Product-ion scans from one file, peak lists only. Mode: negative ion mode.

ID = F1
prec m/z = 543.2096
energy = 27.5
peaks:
(59.0127,7)
(69.0334,6)
(71.0127,6)
(133.0289,20)
(134.0369,9)
(135.0445,100)
(136.0479,5)
(161.0239,55)
(179.0346,65)
(543.2095,76)
$$$$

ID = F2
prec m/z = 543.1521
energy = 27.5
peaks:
(59.0126,8)
(93.0336,45)
(134.0367,57)
(137.0238,33)
(155.0344,12)
(173.0451,100)
(175.0396,7)
(193.0504,46)
(349.0937,21)
(367.1042,47)
$$$$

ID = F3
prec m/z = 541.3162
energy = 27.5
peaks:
(59.0127,36)
(71.0128,9)
(73.0285,7)
(85.0285,4)
(99.0080,3)
(101.0236,7)
(113.0238,5)
(191.0567,5)
(505.3358,9)
(541.3145,100)
$$$$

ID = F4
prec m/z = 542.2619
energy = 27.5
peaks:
(61.9872,100)
$$$$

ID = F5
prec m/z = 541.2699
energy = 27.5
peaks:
(71.0127,7)
(78.9849,6)
(79.9563,9)
(80.9641,62)
(94.9799,14)
(148.9907,6)
(152.9858,5)
(164.9858,10)
(225.0075,16)
(541.2700,100)
$$$$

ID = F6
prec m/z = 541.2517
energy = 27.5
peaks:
(59.0126,58)
(71.0127,48)
(89.0234,100)
(99.0078,23)
(101.0234,36)
(131.0339,16)
(149.0450,61)
(191.0558,49)
(481.2296,99)
(482.2314,18)
$$$$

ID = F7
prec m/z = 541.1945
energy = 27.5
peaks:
(59.0127,5)
(72.9920,25)
(101.0599,12)
(113.0237,4)
(119.0495,100)
(120.0528,4)
(145.0289,5)
(163.0397,60)
(439.1259,18)
(541.1943,27)
$$$$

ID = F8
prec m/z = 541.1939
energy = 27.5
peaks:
(59.0126,10)
(71.0127,6)
(89.0234,6)
(133.0289,21)
(134.0370,8)
(135.0445,100)
(136.0479,5)
(161.0239,54)
(179.0346,64)
(541.1938,75)
$$$$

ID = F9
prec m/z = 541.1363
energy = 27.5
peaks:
(117.0338,26)
(119.0495,43)
(134.0367,21)
(145.0289,100)
(160.0161,21)
(163.0396,41)
(175.0397,22)
(193.0503,21)
(303.0881,25)
(347.0780,26)
$$$$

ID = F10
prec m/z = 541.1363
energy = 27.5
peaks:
(117.0338,26)
(119.0495,43)
(134.0367,21)
(145.0289,100)
(160.0161,21)
(163.0396,41)
(175.0397,22)
(193.0503,21)
(303.0881,25)
(347.0780,26)
$$$$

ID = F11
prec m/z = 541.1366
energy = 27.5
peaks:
(59.0126,37)
(121.0288,32)
(132.0211,18)
(134.0367,50)
(158.0369,21)
(160.0161,74)
(173.0602,20)
(175.0397,100)
(193.0504,64)
(201.0401,20)
$$$$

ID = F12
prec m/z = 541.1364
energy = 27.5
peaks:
(119.0494,34)
(132.0210,23)
(134.0367,23)
(145.0289,43)
(160.0161,100)
(163.0396,33)
(175.0396,86)
(193.0504,16)
(365.0883,29)
(541.1356,38)
$$$$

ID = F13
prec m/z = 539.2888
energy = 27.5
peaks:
(59.0127,100)
(71.0127,21)
(85.0285,9)
(101.0235,16)
(113.0236,8)
(161.0451,13)
(317.2132,8)
(479.2660,48)
(480.2693,10)
(539.2883,10)
$$$$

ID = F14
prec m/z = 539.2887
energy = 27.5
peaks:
(59.0127,72)
(71.0128,12)
(101.0235,9)
(137.0603,33)
(145.0290,13)
(181.0503,100)
(253.0470,24)
(271.0577,9)
(305.0455,17)
(479.2662,30)
$$$$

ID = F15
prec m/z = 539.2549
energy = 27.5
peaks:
(71.0127,7)
(78.9848,5)
(79.9562,9)
(80.9641,59)
(94.9798,14)
(148.9909,6)
(152.9857,6)
(164.9860,10)
(225.0076,17)
(539.2543,100)
$$$$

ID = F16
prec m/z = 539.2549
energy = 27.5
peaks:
(71.0127,7)
(78.9848,5)
(79.9562,9)
(80.9641,59)
(94.9798,14)
(148.9909,6)
(152.9857,6)
(164.9860,10)
(225.0076,17)
(539.2543,100)
$$$$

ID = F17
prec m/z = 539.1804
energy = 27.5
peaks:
(59.0127,100)
(60.0160,10)
(71.0127,19)
(72.9920,16)
(113.0236,13)
(119.0495,61)
(163.0395,37)
(439.1253,11)
(479.2565,10)
(539.1774,10)
$$$$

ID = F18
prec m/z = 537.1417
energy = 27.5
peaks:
(59.0127,70)
(88.9870,17)
(95.0493,12)
(119.0495,24)
(139.0395,13)
(147.0446,15)
(163.0396,22)
(195.0814,100)
(281.0308,15)
(477.1205,20)
$$$$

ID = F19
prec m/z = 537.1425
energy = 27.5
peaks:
(59.0127,19)
(117.0338,34)
(119.0494,34)
(133.0289,27)
(143.0497,38)
(145.0289,100)
(161.0239,70)
(162.0273,34)
(163.0397,35)
(187.0398,17)
$$$$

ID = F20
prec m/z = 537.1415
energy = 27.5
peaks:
(59.0127,10)
(117.0338,35)
(119.0495,30)
(143.0497,15)
(145.0289,100)
(146.0324,5)
(147.0446,9)
(163.0396,39)
(187.0398,6)
(537.1415,12)
$$$$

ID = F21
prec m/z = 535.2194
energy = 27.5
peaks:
(59.0126,5)
(133.0288,36)
(135.0445,11)
(161.0239,100)
(162.0272,5)
(179.0346,7)
(535.2170,47)
$$$$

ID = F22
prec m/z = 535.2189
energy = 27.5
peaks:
(59.0127,3)
(133.0288,35)
(135.0445,8)
(161.0239,100)
(162.0273,5)
(179.0346,5)
(535.2194,51)
$$$$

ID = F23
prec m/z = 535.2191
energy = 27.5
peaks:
(133.0288,34)
(135.0445,8)
(161.0239,100)
(162.0272,5)
(179.0346,4)
(535.2194,48)
$$$$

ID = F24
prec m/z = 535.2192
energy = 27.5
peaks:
(59.0127,4)
(133.0289,37)
(135.0445,9)
(161.0239,100)
(162.0273,6)
(179.0347,5)
(535.2194,55)
$$$$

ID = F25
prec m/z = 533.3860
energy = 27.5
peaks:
(59.0127,100)
$$$$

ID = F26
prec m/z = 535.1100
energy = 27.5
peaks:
(59.0127,8)
(78.9580,5)
(133.0289,34)
(135.0445,36)
(161.0240,100)
(162.0278,5)
(179.0347,25)
(365.0887,19)
(491.1208,48)
(492.1247,8)
$$$$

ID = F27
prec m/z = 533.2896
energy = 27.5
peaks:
(59.0126,9)
(78.9579,12)
(110.9845,6)
(185.0219,5)
(199.1339,23)
(279.1974,5)
(347.2596,9)
(365.2704,100)
(366.2736,12)
(533.2894,25)
$$$$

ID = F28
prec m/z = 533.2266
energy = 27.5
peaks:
(59.0126,100)
(71.0127,8)
(87.0077,7)
(89.0234,8)
(133.0289,31)
(135.0445,12)
(161.0239,82)
(179.0345,9)
(429.2137,16)
(447.2246,10)
$$$$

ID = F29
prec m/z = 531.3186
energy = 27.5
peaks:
(59.0126,17)
(61.9872,11)
(71.0127,17)
(75.0076,16)
(85.0284,23)
(87.0077,9)
(113.0235,28)
(279.2333,12)
(281.2492,63)
(531.3188,100)
$$$$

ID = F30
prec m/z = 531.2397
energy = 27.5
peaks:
(59.0127,26)
(71.0127,14)
(85.0283,13)
(93.0337,48)
(173.0451,37)
(191.0560,100)
(211.0767,13)
(284.0337,13)
(285.0410,30)
(531.2350,91)
$$$$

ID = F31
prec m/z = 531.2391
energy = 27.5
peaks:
(93.0335,32)
(134.0368,17)
(135.0449,19)
(161.0240,16)
(173.0452,33)
(179.0347,16)
(191.0558,100)
(192.0592,19)
(369.1101,18)
(531.2356,40)
$$$$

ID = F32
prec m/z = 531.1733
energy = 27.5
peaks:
(96.9592,8)
(101.0599,22)
(108.0208,51)
(109.0291,10)
(152.0110,100)
(153.0185,7)
(163.0396,7)
(191.0558,7)
(429.1045,11)
(531.1719,83)
$$$$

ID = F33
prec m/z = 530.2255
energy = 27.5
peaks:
(59.0126,19)
(61.9872,100)
$$$$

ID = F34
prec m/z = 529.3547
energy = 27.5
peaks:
(59.0127,10)
(71.0127,5)
(75.0077,4)
(85.0284,6)
(87.0077,2)
(99.0079,3)
(113.0236,7)
(152.9951,2)
(279.2336,17)
(529.3597,100)
$$$$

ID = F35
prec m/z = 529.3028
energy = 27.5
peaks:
(59.0126,20)
(71.0127,23)
(75.0077,20)
(85.0284,25)
(87.0078,9)
(99.0078,13)
(113.0236,35)
(279.2334,75)
(280.2369,9)
(529.3016,100)
$$$$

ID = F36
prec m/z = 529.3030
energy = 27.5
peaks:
(59.0126,8)
(71.0127,6)
(89.0233,5)
(101.0235,6)
(195.1388,9)
(223.1339,5)
(253.0932,32)
(275.2022,6)
(293.2130,100)
(294.2163,11)
$$$$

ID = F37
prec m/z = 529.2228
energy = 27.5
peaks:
(59.0127,20)
(71.0128,13)
(93.0336,29)
(134.0367,46)
(135.0446,12)
(173.0451,96)
(191.0559,39)
(193.0504,54)
(367.1044,60)
(529.2184,100)
$$$$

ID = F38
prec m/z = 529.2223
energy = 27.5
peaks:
(59.0127,7)
(61.9871,3)
(161.0237,4)
(191.0559,4)
(197.0222,3)
(287.2027,4)
(331.1921,100)
(332.1956,13)
$$$$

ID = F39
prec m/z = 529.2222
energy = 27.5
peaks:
(59.0126,9)
(93.0336,28)
(134.0367,22)
(135.0446,8)
(161.0240,17)
(173.0451,100)
(191.0558,11)
(193.0504,23)
(367.1044,41)
(529.2164,11)
$$$$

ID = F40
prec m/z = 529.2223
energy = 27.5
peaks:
(59.0127,10)
(97.0286,13)
(127.0758,5)
(189.1283,6)
(205.0872,5)
(267.0727,5)
(313.1818,27)
(331.1923,100)
(332.1960,13)
(529.2156,4)
$$$$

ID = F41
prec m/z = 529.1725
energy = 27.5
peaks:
(59.0127,7)
(133.0289,38)
(135.0445,12)
(148.0524,11)
(161.0239,100)
(162.0273,6)
(163.0760,4)
(179.0346,8)
(365.0886,8)
(529.1728,37)
$$$$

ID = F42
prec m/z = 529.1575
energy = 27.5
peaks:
(99.0442,16)
(108.0208,43)
(109.0290,8)
(120.9957,11)
(152.0109,100)
(153.0158,5)
(163.0396,3)
(191.0560,4)
(429.1041,11)
(529.1573,83)
$$$$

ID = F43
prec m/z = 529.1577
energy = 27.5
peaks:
(59.0127,3)
(99.0442,17)
(108.0208,48)
(109.0291,8)
(152.0110,100)
(153.0168,5)
(163.0396,4)
(191.0560,7)
(429.1046,16)
(529.1572,96)
$$$$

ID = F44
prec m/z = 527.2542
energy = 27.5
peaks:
(71.0127,6)
(78.9848,6)
(79.9562,8)
(80.9641,60)
(94.9798,14)
(148.9908,5)
(152.9856,5)
(164.9859,11)
(225.0075,16)
(527.2543,100)
$$$$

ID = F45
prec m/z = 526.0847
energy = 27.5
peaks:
(61.9872,13)
(151.0030,12)
(153.0187,7)
(243.0297,9)
(255.0302,26)
(271.0253,55)
(300.0281,96)
(301.0349,40)
(463.0891,100)
(464.0919,14)
$$$$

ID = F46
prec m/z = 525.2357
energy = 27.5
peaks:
(108.0208,24)
(123.0444,13)
(152.0110,38)
(167.0345,100)
(168.0380,5)
$$$$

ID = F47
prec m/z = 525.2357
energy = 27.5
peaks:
(108.0209,25)
(123.0445,14)
(152.0110,41)
(167.0346,100)
(168.0379,5)
$$$$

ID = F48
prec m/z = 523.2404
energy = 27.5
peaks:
(59.0127,34)
(71.0127,48)
(85.0285,19)
(89.0234,25)
(101.0235,33)
(113.0235,17)
(161.0242,17)
(191.0560,19)
(463.2197,100)
(523.2398,31)
$$$$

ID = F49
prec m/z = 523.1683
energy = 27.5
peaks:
(59.0127,49)
(71.0127,45)
(75.0077,31)
(85.0285,39)
(89.0234,25)
(99.0080,19)
(101.0235,17)
(113.0236,31)
(463.2192,25)
(479.1782,100)
$$$$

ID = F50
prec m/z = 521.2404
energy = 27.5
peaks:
(59.0125,6)
(60.9919,14)
(78.9579,5)
(88.9870,100)
(89.0234,21)
(152.9947,5)
$$$$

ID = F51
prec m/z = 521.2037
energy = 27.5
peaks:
(59.0126,100)
(71.0127,81)
(85.0285,12)
(89.0234,98)
(101.0235,49)
(113.0236,30)
(119.0342,43)
(143.0343,10)
(179.0557,23)
(341.1402,31)
$$$$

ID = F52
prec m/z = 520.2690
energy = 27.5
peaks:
(78.9579,63)
(96.9686,5)
(152.9952,100)
(433.2367,47)
(434.2405,8)
(520.2693,9)
$$$$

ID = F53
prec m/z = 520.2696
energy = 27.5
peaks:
(78.9580,44)
(96.9687,6)
(152.9953,100)
(171.0061,4)
(433.2370,25)
(434.2406,4)
(520.2697,7)
$$$$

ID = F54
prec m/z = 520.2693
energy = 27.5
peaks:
(78.9579,45)
(96.9686,6)
(152.9953,100)
(171.0060,4)
(433.2368,25)
(434.2405,3)
(520.2692,6)
$$$$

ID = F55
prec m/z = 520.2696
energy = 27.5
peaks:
(78.9579,66)
(96.9686,6)
(152.9952,100)
(433.2369,43)
(434.2395,5)
(520.2690,7)
$$$$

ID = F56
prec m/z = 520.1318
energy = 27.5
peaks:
(59.0126,17)
(61.9872,27)
(71.0128,4)
(152.0109,11)
(161.0240,4)
(191.0558,4)
(194.0581,11)
(209.0818,100)
(210.0851,7)
$$$$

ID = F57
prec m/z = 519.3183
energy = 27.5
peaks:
(59.0126,47)
(71.0127,31)
(89.0234,39)
(101.0235,17)
(113.0236,12)
(119.0342,15)
(152.9953,14)
(169.1230,100)
(179.0558,13)
(349.1873,10)
$$$$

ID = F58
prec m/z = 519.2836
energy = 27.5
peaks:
(59.0126,100)
(71.0127,12)
(101.0234,9)
(113.0236,7)
(133.0289,9)
(161.0239,19)
(162.0274,9)
(399.2399,18)
(417.2507,9)
(475.1520,13)
$$$$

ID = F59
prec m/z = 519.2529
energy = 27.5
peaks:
(59.0127,100)
(61.9870,10)
(78.9581,7)
(87.0074,6)
(152.9955,17)
(197.1169,7)
(236.0148,7)
(241.1087,6)
(269.2490,12)
(459.3489,24)
$$$$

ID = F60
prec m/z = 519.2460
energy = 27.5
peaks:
(59.0127,100)
(71.0127,42)
(73.0284,46)
(83.0128,12)
(85.0285,20)
(89.0235,10)
(101.0235,38)
(113.0236,26)
(191.0560,55)
(267.0728,18)
$$$$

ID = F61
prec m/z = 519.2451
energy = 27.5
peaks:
(59.0126,100)
(71.0127,32)
(73.0283,40)
(83.0129,10)
(101.0234,37)
(113.0235,22)
(136.0160,24)
(151.0396,29)
(161.0450,15)
(357.1355,32)
$$$$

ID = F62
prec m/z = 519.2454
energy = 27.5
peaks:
(59.0127,87)
(71.0127,93)
(73.0284,23)
(85.0285,21)
(89.0234,100)
(99.0078,37)
(101.0235,53)
(113.0236,29)
(149.0450,51)
(189.1283,27)
$$$$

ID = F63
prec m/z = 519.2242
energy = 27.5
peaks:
(133.0288,32)
(135.0445,7)
(161.0239,100)
(162.0273,6)
(179.0346,5)
(519.2242,69)
$$$$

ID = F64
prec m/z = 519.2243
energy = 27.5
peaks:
(59.0127,3)
(133.0288,37)
(135.0445,9)
(161.0239,100)
(162.0272,5)
(179.0346,7)
(519.2244,56)
$$$$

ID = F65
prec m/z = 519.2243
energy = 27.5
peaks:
(133.0288,33)
(135.0445,8)
(161.0239,100)
(162.0273,6)
(179.0345,4)
(519.2243,64)
$$$$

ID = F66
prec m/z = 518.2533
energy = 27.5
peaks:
(78.9579,43)
(96.9686,6)
(152.9952,100)
(171.0059,4)
(431.2210,25)
(432.2247,3)
(518.2534,5)
$$$$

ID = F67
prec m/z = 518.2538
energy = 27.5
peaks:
(78.9580,46)
(96.9687,6)
(152.9954,100)
(171.0061,4)
(431.2213,25)
(432.2249,3)
(518.2537,5)
$$$$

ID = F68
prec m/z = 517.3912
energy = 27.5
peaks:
(59.0127,100)
$$$$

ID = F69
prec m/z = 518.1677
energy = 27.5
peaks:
(59.0127,84)
(71.0127,94)
(89.0234,100)
(99.0078,20)
(101.0235,23)
(125.0237,42)
(145.0289,23)
(149.0450,26)
(233.0668,40)
(293.0886,82)
$$$$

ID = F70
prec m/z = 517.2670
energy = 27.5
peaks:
(59.0127,100)
(71.0128,5)
(85.0285,3)
(113.0236,4)
(191.0559,8)
(267.0723,4)
$$$$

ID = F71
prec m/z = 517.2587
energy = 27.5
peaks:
(59.0126,7)
(133.0288,37)
(135.0445,10)
(161.0239,100)
(162.0274,6)
(179.0347,6)
(191.0560,4)
(319.2284,11)
$$$$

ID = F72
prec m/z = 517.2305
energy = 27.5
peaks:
(59.0127,92)
(71.0127,25)
(85.0285,30)
(113.0236,40)
(161.1330,12)
(191.0559,10)
(253.1449,13)
(263.0778,10)
(281.0884,39)
(517.2326,100)
$$$$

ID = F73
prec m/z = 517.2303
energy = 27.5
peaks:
(59.0127,25)
(71.0127,21)
(85.0285,29)
(87.0078,10)
(113.0236,38)
(161.1331,17)
(253.1449,14)
(263.0779,12)
(281.0886,32)
(517.2305,100)
$$$$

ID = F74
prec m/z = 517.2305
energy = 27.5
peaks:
(59.0127,92)
(71.0127,25)
(85.0285,30)
(113.0236,40)
(161.1330,12)
(191.0559,10)
(253.1449,13)
(263.0778,10)
(281.0884,39)
(517.2326,100)
$$$$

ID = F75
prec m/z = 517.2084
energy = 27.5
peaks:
(59.0127,3)
(133.0288,34)
(135.0445,9)
(161.0239,100)
(162.0273,5)
(179.0347,5)
(517.2087,53)
$$$$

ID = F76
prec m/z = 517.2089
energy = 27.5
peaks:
(59.0127,4)
(133.0289,37)
(135.0445,9)
(161.0239,100)
(162.0273,5)
(179.0347,5)
(517.2087,56)
$$$$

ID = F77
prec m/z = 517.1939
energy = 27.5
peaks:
(59.0126,100)
(71.0127,42)
(89.0234,39)
(101.0235,12)
(116.9277,39)
(125.0237,16)
(131.0342,10)
(148.0523,20)
(149.0449,14)
(293.0885,27)
$$$$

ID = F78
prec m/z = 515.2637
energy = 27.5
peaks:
(59.0126,33)
(99.0442,99)
(115.0393,22)
(121.0650,35)
(191.0549,21)
(339.1945,26)
(353.0892,19)
(433.2602,100)
(455.2424,97)
(515.2618,51)
$$$$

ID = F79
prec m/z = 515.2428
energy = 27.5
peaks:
(59.0126,61)
(71.0126,17)
(73.0284,15)
(101.0237,12)
(135.0445,48)
(173.0449,16)
(179.0347,43)
(191.0559,100)
(353.0887,61)
(515.2423,43)
$$$$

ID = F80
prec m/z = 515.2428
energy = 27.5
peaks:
(59.0127,42)
(61.9870,13)
(133.0288,15)
(135.0445,43)
(161.0242,34)
(173.0452,16)
(179.0346,49)
(191.0559,100)
(353.0883,54)
(515.2400,74)
$$$$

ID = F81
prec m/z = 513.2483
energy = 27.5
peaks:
(57.0334,7)
(83.0492,10)
(99.0443,20)
(109.0651,32)
(121.0653,10)
(305.2131,21)
(387.2547,25)
(431.2448,100)
(432.2481,19)
(513.2468,21)
$$$$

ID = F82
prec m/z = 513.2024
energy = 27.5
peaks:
(59.0127,7)
(71.0127,8)
(79.9563,7)
(80.9641,51)
(94.9799,12)
(164.9859,10)
(173.0452,21)
(225.0077,16)
(319.0831,7)
(513.2028,100)
$$$$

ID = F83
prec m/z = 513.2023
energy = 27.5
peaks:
(59.0127,13)
(71.0127,10)
(79.9563,6)
(80.9641,49)
(94.9799,12)
(152.9858,6)
(164.9860,11)
(191.0559,8)
(225.0076,16)
(513.2026,100)
$$$$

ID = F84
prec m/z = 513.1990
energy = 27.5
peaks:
(59.0127,51)
(71.0127,47)
(85.0285,45)
(113.0236,66)
(161.1332,42)
(173.0451,38)
(205.1233,43)
(281.0883,100)
(469.2088,60)
(513.2011,38)
$$$$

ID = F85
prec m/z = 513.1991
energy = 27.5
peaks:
(59.0127,29)
(71.0127,43)
(85.0285,48)
(113.0236,58)
(161.1331,37)
(205.1233,38)
(263.0776,28)
(281.0885,100)
(469.2089,73)
(513.1987,16)
$$$$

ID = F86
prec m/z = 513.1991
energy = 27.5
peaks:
(59.0127,30)
(71.0127,43)
(85.0285,50)
(113.0236,65)
(161.1332,43)
(205.1233,44)
(263.0779,31)
(281.0885,100)
(469.2090,73)
(513.1979,18)
$$$$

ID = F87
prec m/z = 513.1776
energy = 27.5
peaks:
(117.0338,31)
(119.0494,11)
(143.0497,5)
(145.0289,100)
(146.0323,5)
(148.0524,11)
(163.0395,13)
(163.0758,4)
(187.0397,9)
(513.1772,22)
$$$$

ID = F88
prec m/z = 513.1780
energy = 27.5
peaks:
(59.0127,32)
(117.0338,31)
(119.0494,17)
(143.0496,20)
(145.0289,100)
(148.0524,19)
(163.0396,12)
(187.0398,31)
(349.0937,17)
(513.1789,22)
$$$$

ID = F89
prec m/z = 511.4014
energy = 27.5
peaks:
(87.0077,18)
(141.1278,5)
(237.2225,12)
(251.2383,8)
(283.2648,9)
(321.2805,100)
(322.2840,14)
(335.2962,78)
(336.2997,10)
(431.3903,10)
$$$$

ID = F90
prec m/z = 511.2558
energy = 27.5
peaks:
(123.0444,66)
(153.0552,100)
(154.0586,5)
$$$$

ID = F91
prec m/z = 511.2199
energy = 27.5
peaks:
(109.0286,65)
(153.0188,100)
(154.0222,4)
$$$$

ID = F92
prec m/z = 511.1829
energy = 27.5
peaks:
(59.0127,4)
(133.0288,36)
(135.0445,8)
(161.0238,100)
(162.0273,5)
(179.0344,4)
(343.2494,8)
(467.1930,56)
(468.1963,8)
$$$$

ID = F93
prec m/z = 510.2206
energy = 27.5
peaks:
(59.0126,5)
(61.9872,100)
(123.0809,6)
(161.0241,4)
(191.0560,5)
(305.2128,6)
(331.1923,6)
(348.1904,3)
(349.2028,18)
$$$$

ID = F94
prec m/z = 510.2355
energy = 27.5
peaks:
(59.0126,5)
(61.9872,100)
$$$$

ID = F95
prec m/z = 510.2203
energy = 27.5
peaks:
(61.9872,100)
$$$$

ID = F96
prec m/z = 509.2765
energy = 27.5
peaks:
(59.0126,100)
(61.9872,30)
(71.0127,8)
(99.0442,20)
(209.1183,4)
(275.1666,4)
(333.2079,20)
$$$$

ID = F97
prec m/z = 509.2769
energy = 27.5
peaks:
(59.0126,100)
(61.9872,14)
(71.0127,15)
(333.2079,27)
(334.2122,3)
$$$$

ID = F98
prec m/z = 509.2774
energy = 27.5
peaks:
(59.0127,62)
(61.9872,36)
(99.0442,100)
(133.0291,9)
(161.0239,14)
(271.0255,10)
(299.0203,12)
(300.0266,10)
(391.2499,33)
(449.2556,36)
$$$$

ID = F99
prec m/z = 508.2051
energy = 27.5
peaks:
(59.0127,3)
(61.9872,100)
$$$$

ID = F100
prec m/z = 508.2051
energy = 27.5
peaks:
(59.0127,3)
(61.9872,100)
$$$$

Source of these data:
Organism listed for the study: Solidago canadensis
Instrument: Q Exactive
Project: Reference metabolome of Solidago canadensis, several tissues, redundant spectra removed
